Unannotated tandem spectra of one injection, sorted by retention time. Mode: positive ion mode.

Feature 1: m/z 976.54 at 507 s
Mass: 356.92 357.20 358.21 362.31 362.91 363.24 375.21 377.15 430.92 447.89 549.22 597.87 623.29 624.30 625.30 639.27 639.32 641.30 642.31 643.32 645.28 705.80 773.31 774.81 814.26 838.88 905.45 927.28
RA: 0.082 0.652 0.165 0.074 0.074 0.103 0.086 0.080 0.136 0.078 0.080 0.091 0.426 0.383 0.103 0.128 0.093 1.000 0.436 0.177 0.097 0.080 0.076 0.074 0.082 0.074 0.086 0.088

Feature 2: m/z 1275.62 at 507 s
Mass: 158.97 358.22 456.35 505.31 595.09 617.15 624.31 639.27 640.27 641.30 642.29 645.28 654.25 654.30 655.25 656.28 656.79 657.28 657.47 658.28 659.28 660.28 660.63 663.89 992.87 1102.02 1118.67 1251.71
RA: 0.046 0.047 0.045 0.047 0.050 0.047 0.069 0.151 0.094 0.078 0.046 0.077 0.050 0.056 0.058 0.050 0.051 1.000 0.046 0.457 0.219 0.047 0.056 0.051 0.058 0.050 0.047 0.054

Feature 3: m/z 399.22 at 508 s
Mass: 126.36 128.89 147.10 150.13 175.01 178.13 211.24 240.21 243.07 269.49 284.63 297.22 300.14 318.29 325.53 343.30 344.63 351.13 357.20 358.21 370.84 371.15 396.25 397.16 397.36 399.12 399.21 399.32
RA: 0.014 0.011 0.013 0.013 0.013 0.013 0.012 0.012 0.012 0.012 0.012 0.014 0.016 0.012 0.013 0.014 0.015 0.014 0.030 0.016 0.012 0.014 0.013 0.013 0.013 0.017 1.000 0.015

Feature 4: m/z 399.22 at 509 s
Mass: 156.14 357.20 399.21
RA: 0.010 0.009 1.000

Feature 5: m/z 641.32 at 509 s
Mass: 105.02 135.72 304.83 308.23 315.28 321.12 358.20 399.22 413.19 419.20 428.23 441.15 479.29 502.78 527.29 562.46 599.01 601.30 602.31 606.88 621.27 623.29 624.29 625.29 630.79 639.28 641.30 641.43
RA: 0.089 0.080 0.072 0.071 0.082 0.082 0.098 0.183 0.083 0.080 0.105 0.074 0.080 0.076 0.107 0.080 0.083 0.076 0.074 0.078 0.089 1.000 0.551 0.168 0.080 0.120 0.817 0.134

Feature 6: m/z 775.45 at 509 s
Mass: 59.12 100.08 142.17 156.04 156.14 170.97 185.76 235.83 238.95 244.07 245.09 360.14 365.80 397.51 397.78 398.86 399.11 399.21 400.21 401.21 402.21 403.20 417.21 540.68 563.26 583.80 698.47 713.26
RA: 0.020 0.022 0.027 0.018 0.035 0.018 0.019 0.020 0.022 0.021 0.021 0.018 0.021 0.025 0.031 0.022 0.021 1.000 0.270 0.103 0.057 0.018 0.022 0.021 0.018 0.026 0.019 0.025

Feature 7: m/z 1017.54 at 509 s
Mass: 399.21 400.21 401.21 402.21
RA: 1.000 0.277 0.147 0.045

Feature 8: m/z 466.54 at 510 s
Mass: 221.07 228.09 242.28 264.92 273.07 325.88 329.85 351.14 357.20 357.23 365.13 365.32 366.04 383.16 383.95 399.21 401.20 404.81 413.10 418.37 426.21 431.40 439.95 441.17 447.30 466.32 466.48 466.53
RA: 0.102 0.064 0.082 0.068 0.064 0.084 0.066 0.097 0.077 0.072 0.081 0.111 0.066 0.068 0.068 0.437 0.072 0.068 0.109 0.070 0.066 0.072 0.086 0.070 0.072 0.072 0.084 1.000

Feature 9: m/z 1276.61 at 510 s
Mass: 226.95 357.20 362.92 406.05 554.05 583.70 623.27 639.26 640.27 641.27 642.29 645.28 655.27 656.26 657.11 657.18 657.28 658.28 658.38 658.48 659.28 660.28 661.28 664.27 716.27 1011.12 1021.61 1202.50
RA: 0.021 0.034 0.023 0.020 0.020 0.020 0.030 0.166 0.088 0.042 0.019 0.029 0.037 0.035 0.022 0.019 1.000 0.667 0.024 0.019 0.178 0.059 0.043 0.031 0.024 0.023 0.020 0.024

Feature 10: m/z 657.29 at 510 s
Mass: 103.05 173.05 204.58 226.95 315.85 321.23 331.18 339.14 347.16 361.49 369.19 369.47 385.66 520.22 555.34 587.31 601.30 603.32 615.28 628.79 632.75 639.27 640.27 641.27 642.26 650.32 655.26 657.28
RA: 0.020 0.015 0.017 0.021 0.017 0.016 0.018 0.016 0.015 0.017 0.019 0.016 0.019 0.016 0.023 0.017 0.024 0.019 0.016 0.015 0.015 0.366 0.178 0.101 0.050 0.017 0.043 1.000

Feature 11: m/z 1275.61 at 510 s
Mass: 211.11 430.22 538.49 539.24 605.07 624.32 631.40 636.32 639.27 639.71 640.27 641.27 642.26 645.27 655.27 656.30 656.57 657.14 657.28 658.28 658.52 659.28 660.27 702.86 738.74 1251.34 1253.35 1263.35
RA: 0.015 0.013 0.013 0.014 0.013 0.012 0.013 0.013 0.091 0.013 0.050 0.024 0.017 0.013 0.041 0.014 0.013 0.012 1.000 0.472 0.014 0.163 0.068 0.014 0.013 0.013 0.014 0.013

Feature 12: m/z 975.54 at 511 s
Mass: 49.74 288.97 357.20 358.20 359.21 359.26 361.21 363.23 376.22 508.22 537.24 566.89 593.54 623.29 624.29 624.44 625.29 626.96 639.28 641.30 642.30 643.30 659.01 660.23 661.26 770.86 863.06 973.44
RA: 0.072 0.072 1.000 0.286 0.082 0.089 0.092 0.080 0.074 0.072 0.082 0.074 0.078 0.582 0.337 0.074 0.105 0.082 0.094 0.917 0.293 0.118 0.100 0.087 0.076 0.096 0.083 0.092

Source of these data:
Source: Cyanobacteria
Acquired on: maXis
Preparation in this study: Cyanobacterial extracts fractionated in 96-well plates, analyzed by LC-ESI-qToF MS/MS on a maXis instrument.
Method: LC-ESI-qToF MS/MS, maXis
Dataset: Cyanobacteria
